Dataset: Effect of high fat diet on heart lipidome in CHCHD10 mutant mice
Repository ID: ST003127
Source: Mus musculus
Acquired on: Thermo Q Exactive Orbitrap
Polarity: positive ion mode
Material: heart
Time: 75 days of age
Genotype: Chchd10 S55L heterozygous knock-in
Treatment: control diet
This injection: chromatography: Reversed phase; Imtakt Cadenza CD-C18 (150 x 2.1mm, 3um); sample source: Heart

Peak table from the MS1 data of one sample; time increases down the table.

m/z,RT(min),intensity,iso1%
339.3040,23.05,3.2e5,-
345.2055,23.05,2.4e5,-
315.3041,23.05,2.1e5,-
1143.3654,23.07,3.1e6,86
699.5343,23.07,3.0e6,61
739.5654,23.07,2.6e6,51
1142.3659,23.07,2.3e6,-
833.5835,23.07,2.3e6,-
331.1897,23.07,2.1e6,-
507.3462,23.07,1.9e6,47
481.3305,23.07,1.8e6,22
327.3041,23.07,1.7e6,22
796.7075,23.07,1.6e6,-
657.4868,23.07,1.6e6,18
631.4712,23.07,1.6e6,50
617.4547,23.07,1.5e6,53
545.5080,23.07,1.4e6,44
477.4451,23.07,1.4e6,23
585.5389,23.07,1.4e6,31
341.3198,23.07,1.4e6,-
549.3933,23.07,1.4e6,-
589.4247,23.07,1.3e6,56
495.3462,23.07,1.3e6,-
395.3668,23.07,1.2e6,19
521.3620,23.07,1.2e6,-
413.2678,23.07,1.2e6,-
611.5543,23.07,1.0e6,-
427.2837,23.07,1.0e6,-
564.4120,23.07,9.0e5,-
826.7111,23.07,8.0e5,-
832.6993,23.07,7.3e5,-
469.3314,23.07,7.2e5,-
826.6703,23.07,6.4e5,-
531.4927,23.07,4.5e5,-
353.3199,23.07,4.4e5,-
285.2570,23.07,3.8e5,-
407.3663,23.07,3.7e5,-
561.3925,23.07,3.1e5,-
333.2056,23.07,2.3e5,-
784.5843,23.09,3.4e6,-
834.5910,23.09,3.3e6,-
763.6012,23.09,3.2e6,45
758.5673,23.09,3.2e6,55
810.6000,23.09,3.0e6,62
599.5529,23.09,2.3e6,63
387.2522,23.09,2.0e6,21
734.5684,23.09,1.9e6,-
685.5187,23.09,1.9e6,56
727.5659,23.09,1.8e6,67
630.5531,23.09,1.3e6,-
409.3821,23.09,1.1e6,-
888.7645,23.09,1.0e6,38
453.2992,23.09,9.5e5,-
788.6727,23.09,7.1e5,-
869.6817,23.09,7.1e5,-
710.7012,23.09,6.9e5,-
731.5737,23.09,6.7e5,-
597.5389,23.09,4.2e5,-
883.6946,23.09,4.2e5,-
271.2416,23.09,4.1e5,-
670.6334,23.09,3.5e5,-
543.4921,23.09,3.3e5,-
449.3041,23.09,2.2e5,-
678.6760,23.11,1.1e6,35
465.4451,23.11,8.0e5,-
263.1273,23.11,7.6e5,-
660.6645,23.11,7.2e5,-
615.5341,23.11,7.1e5,-
740.7125,23.11,6.5e5,-
299.2729,23.11,6.5e5,-
381.2420,23.11,5.8e5,-
618.5128,23.11,5.0e5,-
421.3818,23.11,2.7e5,-
828.6847,23.13,3.2e6,78
636.6640,23.13,1.0e6,-
623.6164,23.13,2.6e5,-
1056.8339,23.15,1.0e6,99
651.5347,23.15,5.0e5,-
611.5970,23.15,3.5e5,-
619.6013,23.15,3.3e5,-
648.7374,23.17,1.8e6,55
383.3302,23.17,5.0e5,-
637.6109,23.17,4.7e5,48
634.5405,23.17,3.9e5,47
601.4681,23.17,3.6e5,-
739.0553,23.17,3.4e5,-
966.7520,23.17,3.0e5,-
789.6790,23.17,2.9e5,-
847.2917,23.17,2.6e5,-
852.5135,23.17,2.2e5,-
629.5498,23.19,3.0e6,-
632.5279,23.19,5.6e5,-
680.4795,23.19,4.5e5,31
1189.7643,23.19,3.9e5,40
916.7383,23.19,3.8e5,56
751.5621,23.19,3.4e5,-
698.2548,23.19,3.0e5,-
899.7672,23.19,2.7e5,-
677.9993,23.19,2.4e5,-
704.6912,23.19,2.4e5,-
